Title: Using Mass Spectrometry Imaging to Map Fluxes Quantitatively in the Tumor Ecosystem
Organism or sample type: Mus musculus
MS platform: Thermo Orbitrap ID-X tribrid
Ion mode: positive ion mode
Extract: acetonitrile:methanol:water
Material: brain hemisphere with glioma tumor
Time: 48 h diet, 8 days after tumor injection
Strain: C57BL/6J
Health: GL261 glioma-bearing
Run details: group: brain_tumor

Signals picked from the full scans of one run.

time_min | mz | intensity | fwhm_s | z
8.18 | 176.968 | 3.9e4 | 8 | -
8.18 | 622.190 | 3.8e4 | 10 | -
8.18 | 623.193 | 3.6e4 | 10 | -
8.18 | 621.187 | 3.3e4 | 10 | -
8.18 | 624.196 | 2.9e4 | 10 | 1
8.18 | 620.183 | 2.9e4 | 10 | -
8.18 | 619.180 | 2.5e4 | 10 | -
8.18 | 618.176 | 2.5e4 | 10 | -
8.18 | 617.173 | 1.6e4 | 10 | -
8.18 | 168.102 | 1.3e4 | 23 | -
8.18 | 152.079 | 1.3e4 | 17 | -
8.18 | 152.093 | 1.2e4 | 10 | -
8.18 | 89.060 | 6.8e3 | 11 | -
8.18 | 746.553 | 6.8e3 | 21 | -
8.18 | 262.140 | 6.2e3 | 8 | -
8.18 | 616.170 | 6.1e3 | 8 | -
8.18 | 311.096 | 5.9e3 | 13 | -
8.18 | 151.061 | 4.6e3 | 54 | -
8.18 | 354.907 | 4.4e3 | 23 | -
8.18 | 377.069 | 3.4e3 | 8 | -
8.18 | 129.066 | 2.8e3 | 25 | -
8.22 | 212.092 | 7.0e4 | 15 | 1
8.22 | 122.095 | 2.0e4 | 23 | -
8.22 | 220.935 | 1.9e4 | 11 | -
8.22 | 276.930 | 1.7e4 | 10 | -
8.22 | 311.598 | 9.0e3 | 8 | -
8.22 | 312.099 | 6.4e3 | 8 | -
8.22 | 314.915 | 6.1e3 | 6 | -
8.22 | 365.974 | 5.8e3 | 8 | -
8.22 | 279.071 | 5.7e3 | 13 | -
8.22 | 444.031 | 4.8e3 | 8 | -
8.22 | 291.082 | 4.7e3 | 8 | -
8.22 | 316.904 | 4.3e3 | 17 | -
8.25 | 198.952 | 1.7e4 | 46 | -
8.25 | 178.975 | 1.6e4 | 8 | -
8.25 | 158.154 | 1.5e4 | 8 | -
8.25 | 177.974 | 1.2e4 | 8 | -
8.25 | 91.054 | 8.9e3 | 19 | -
8.25 | 125.107 | 4.9e3 | 48 | -
8.25 | 235.913 | 4.4e3 | 73 | -
8.25 | 596.808 | 4.2e3 | 11 | -
8.25 | 296.135 | 3.8e3 | 15 | -
8.25 | 634.793 | 3.6e3 | 15 | -
8.28 | 193.998 | 7.3e4 | 8 | -
8.28 | 138.091 | 1.9e4 | 54 | -
8.28 | 245.077 | 1.1e4 | 11 | -
8.28 | 121.086 | 1.0e4 | 23 | -
8.28 | 106.052 | 5.9e3 | 10 | -
8.28 | 97.991 | 5.6e3 | 40 | -
8.28 | 276.196 | 4.5e3 | 125 | -
8.28 | 191.091 | 4.5e3 | 90 | -
8.28 | 193.133 | 3.0e3 | 44 | -
8.31 | 275.988 | 2.6e4 | 44 | -
8.31 | 392.915 | 1.6e4 | 40 | -
8.31 | 100.076 | 7.8e3 | 29 | -
8.31 | 199.987 | 7.5e3 | 8 | -
8.31 | 141.051 | 7.0e3 | 30 | -
8.31 | 530.904 | 6.8e3 | 34 | -
8.31 | 150.055 | 4.8e3 | 87 | -
8.31 | 126.091 | 3.2e3 | 15 | -
8.31 | 97.005 | 2.8e3 | 11 | -
8.34 | 98.984 | 7.3e4 | 11 | -
8.34 | 257.978 | 6.4e4 | 44 | 1
8.34 | 239.967 | 2.6e4 | 44 | -
8.34 | 374.905 | 2.6e4 | 32 | 1
8.34 | 80.049 | 2.5e4 | 21 | -
8.34 | 550.868 | 2.5e4 | 38 | -
8.34 | 880.827 | 1.7e4 | 27 | -
8.34 | 299.004 | 1.5e4 | 42 | -
8.34 | 130.159 | 1.4e4 | 17 | -
8.34 | 280.994 | 1.3e4 | 29 | -
8.34 | 131.118 | 9.4e3 | 32 | -
8.34 | 87.044 | 8.7e3 | 17 | -
8.34 | 103.075 | 8.6e3 | 21 | -
8.34 | 123.040 | 8.1e3 | 32 | -
8.34 | 566.846 | 5.4e3 | 42 | -
8.34 | 277.986 | 5.0e3 | 34 | -
8.34 | 157.028 | 4.8e3 | 36 | -
8.34 | 88.233 | 3.9e3 | 46 | -
8.34 | 149.023 | 3.3e3 | 31 | -
8.38 | 158.959 | 4.0e4 | 6 | 1
8.38 | 176.965 | 1.4e4 | 11 | -
8.38 | 255.945 | 8.8e3 | 50 | -
8.38 | 257.973 | 6.7e3 | 23 | -
8.38 | 414.849 | 2.8e3 | 11 | -
8.41 | 704.863 | 7.1e4 | 38 | 1
8.41 | 728.809 | 3.1e4 | 69 | -
8.41 | 352.926 | 2.9e4 | 29 | -
8.41 | 241.965 | 4.4e3 | 19 | -
8.44 | 81.045 | 7.9e4 | 17 | -
8.44 | 98.984 | 7.3e4 | 29 | -
8.44 | 178.975 | 3.0e4 | 25 | -
8.44 | 93.040 | 1.5e4 | 32 | -
8.44 | 158.154 | 1.3e4 | 10 | -
8.44 | 352.922 | 9.7e3 | 29 | -
8.44 | 199.987 | 8.1e3 | 34 | -
8.44 | 529.903 | 8.1e3 | 40 | -
8.44 | 91.054 | 6.8e3 | 25 | -
8.44 | 86.096 | 5.8e3 | 8 | -
8.44 | 158.956 | 4.1e3 | 19 | -
